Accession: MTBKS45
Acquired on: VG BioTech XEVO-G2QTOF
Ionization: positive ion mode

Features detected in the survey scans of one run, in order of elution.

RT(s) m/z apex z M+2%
146 111.021 4.5e2 - -
146 178.089 5.5e2 - -
146 161.064 3.3e2 - -
146 342.120 3.1e2 - -
146 109.028 3.1e2 - -
146 159.086 3.1e2 - -
147 320.132 3.8e2 - -
147 743.206 3.2e2 - -
147 112.079 2.7e2 - -
147 130.967 4.3e2 - -
147 194.086 2.8e2 - -
148 317.082 3.9e2 - -
148 130.965 3.9e2 - -
148 439.221 3.0e2 - -
148 130.968 3.3e2 - -
149 240.053 3.9e2 - -
149 141.960 4.1e2 - -
149 202.108 3.0e2 - -
150 110.020 3.2e2 - -
151 158.078 2.7e2 - -
151 110.022 3.1e2 - -
151 110.018 3.7e2 - -
151 206.044 6.1e2 - -
152 225.076 5.0e2 - -
152 111.020 5.2e2 - -
152 319.132 3.6e2 - -
152 158.002 3.4e2 - -
152 110.020 3.9e2 - -
152 158.005 2.8e2 - -
153 355.113 5.2e2 - -
153 199.988 3.0e2 - -
154 125.026 3.9e2 - -
154 141.963 2.7e2 - -
155 199.060 4.2e2 - -
155 199.066 3.3e2 - -
155 128.950 3.3e2 - -
155 332.137 2.8e2 - -
155 111.020 4.6e2 - -
155 305.100 4.1e2 - -
156 158.085 2.8e2 - -
156 158.081 3.0e2 - -
156 400.149 5.2e2 - -
157 315.131 3.3e2 - -
157 268.067 3.0e2 - -
158 141.963 4.0e2 - -
158 182.985 2.7e2 - -
158 186.957 6.2e2 - -
159 158.003 5.6e2 - -
159 141.959 4.6e2 - -
160 147.044 3.7e2 - -
161 130.966 5.2e2 - -
161 186.957 6.7e2 - -
163 557.121 3.5e2 - -
163 277.069 3.4e2 - -
163 284.995 2.8e2 - -
164 321.095 5.1e2 - -
164 141.957 3.7e2 - -
164 112.017 2.7e2 - -
165 279.095 2.7e2 - -
165 207.065 2.9e2 - -
166 130.964 3.2e2 - -
166 392.148 4.3e2 - -
167 158.003 4.4e2 - -
167 159.963 3.4e2 - -
167 199.990 2.7e2 - -
168 160.081 3.8e2 - -
169 110.020 5.3e2 - -
169 182.987 3.8e2 - -
169 141.959 5.2e2 - -
169 111.020 4.1e2 - -
169 160.078 3.9e2 - -
169 199.988 3.0e2 - -
170 146.062 4.1e2 - -
170 413.142 3.4e2 - -
170 529.240 2.9e2 - -
170 186.956 5.0e2 - -
170 182.047 3.5e2 - -
171 399.123 3.1e2 - -
171 475.980 4.7e2 - -
171 206.103 4.0e2 - -
171 279.091 3.0e2 - -
171 186.960 3.0e2 - -
171 164.040 3.5e2 - -
171 146.062 3.0e2 - -
171 164.035 4.7e2 - -
171 326.098 3.3e2 - -
171 616.079 3.4e2 - -
171 279.096 2.8e2 - -
171 326.089 3.6e2 - -
172 763.160 5.6e2 1 34
172 380.061 4.6e2 - -
172 117.093 2.9e2 - -
172 181.052 6.4e2 - -
172 307.169 2.7e2 - -
172 477.983 3.9e2 - -
172 475.990 2.8e2 - -
172 422.060 2.7e2 - -
172 475.970 3.6e2 - -
172 326.099 3.4e2 - -
172 763.171 5.5e2 - -
172 155.035 4.1e2 - -
172 307.173 2.7e2 - -
173 474.973 4.6e2 - -
173 196.048 3.6e2 1 -
173 344.098 3.8e2 - -
173 171.150 2.8e2 - -
173 829.207 4.7e2 - -
173 339.109 4.2e2 - -
174 829.196 3.3e2 - -
174 324.101 4.3e2 - -
175 395.012 5.7e2 - -
175 829.209 2.9e2 - -
175 321.099 2.8e2 - -
175 405.106 2.9e2 - -
175 130.967 4.9e2 - -
175 324.089 4.2e2 - -
175 131.049 4.3e2 - -
175 158.096 2.8e2 - -
176 111.020 4.8e2 - -
176 141.958 3.5e2 - -
176 158.081 3.4e2 - -
178 158.003 5.2e2 - -
178 141.959 4.7e2 - -
178 111.021 5.4e2 - -
179 949.257 3.3e2 - -
179 159.967 3.3e2 - -
179 110.020 4.8e2 - -
179 128.951 3.0e2 - -
180 158.005 3.6e2 - -
181 413.050 2.7e2 - -
181 141.961 3.9e2 - -
181 182.982 2.8e2 - -
181 226.078 2.9e2 - -
182 208.069 6.4e2 - -
182 425.085 6.0e2 - -
182 175.040 2.8e2 - -
182 203.132 4.2e2 - -
182 548.033 2.9e2 - -
182 381.141 5.1e2 - -
182 440.039 4.0e2 - -
182 185.120 3.4e2 - -
182 452.120 3.2e2 - -
182 224.070 3.0e2 - -
182 184.115 4.2e2 - -
183 467.075 5.5e2 - -
183 416.162 5.0e2 - -
183 254.112 3.4e2 - -
184 415.161 5.2e2 - -
184 423.028 3.5e2 - -
184 381.141 3.2e2 - -
184 254.106 2.9e2 - -
184 498.173 4.9e2 1 -
184 239.049 4.3e2 - -
184 817.173 3.0e2 - -
184 498.163 3.1e2 - -
184 502.989 5.5e2 1 -
184 422.024 6.6e2 - -
184 209.053 6.1e2 - -
184 249.087 5.0e2 - -
184 131.066 3.8e2 - -
186 407.067 5.3e2 - -
186 189.049 4.1e2 - -
186 235.070 3.0e2 - -
186 450.105 3.0e2 - -
186 612.171 3.2e2 - -
186 189.053 3.1e2 - -
186 759.229 5.4e2 1 -
186 277.175 2.9e2 - -
186 182.986 2.8e2 - -
187 612.164 3.2e2 - -
187 110.020 4.8e2 - -
187 277.166 5.3e2 - -
187 422.024 3.6e2 - -
188 202.126 2.8e2 - -
188 158.006 3.4e2 - -
188 128.947 3.0e2 - -
188 339.115 2.8e2 - -
188 158.002 4.7e2 - -
190 369.122 2.8e2 - -
190 158.002 5.2e2 - -
190 112.018 2.7e2 - -
190 1138.309 3.3e2 - -
190 130.965 3.8e2 - -
191 171.994 3.2e2 - -
191 110.020 5.6e2 - -
191 111.023 5.1e2 - -
192 141.958 5.0e2 - -
192 182.984 3.8e2 - -
192 353.133 4.5e2 - -
193 186.960 6.0e2 - -
193 141.962 3.6e2 - -
193 182.984 2.7e2 - -
193 158.003 4.6e2 - -
194 1138.277 5.1e2 - -
194 1139.312 3.1e2 - -
194 199.991 3.8e2 - -
195 369.120 6.6e2 - -
195 141.958 4.0e2 - -
195 284.114 2.8e2 - -
195 422.144 4.5e2 - -
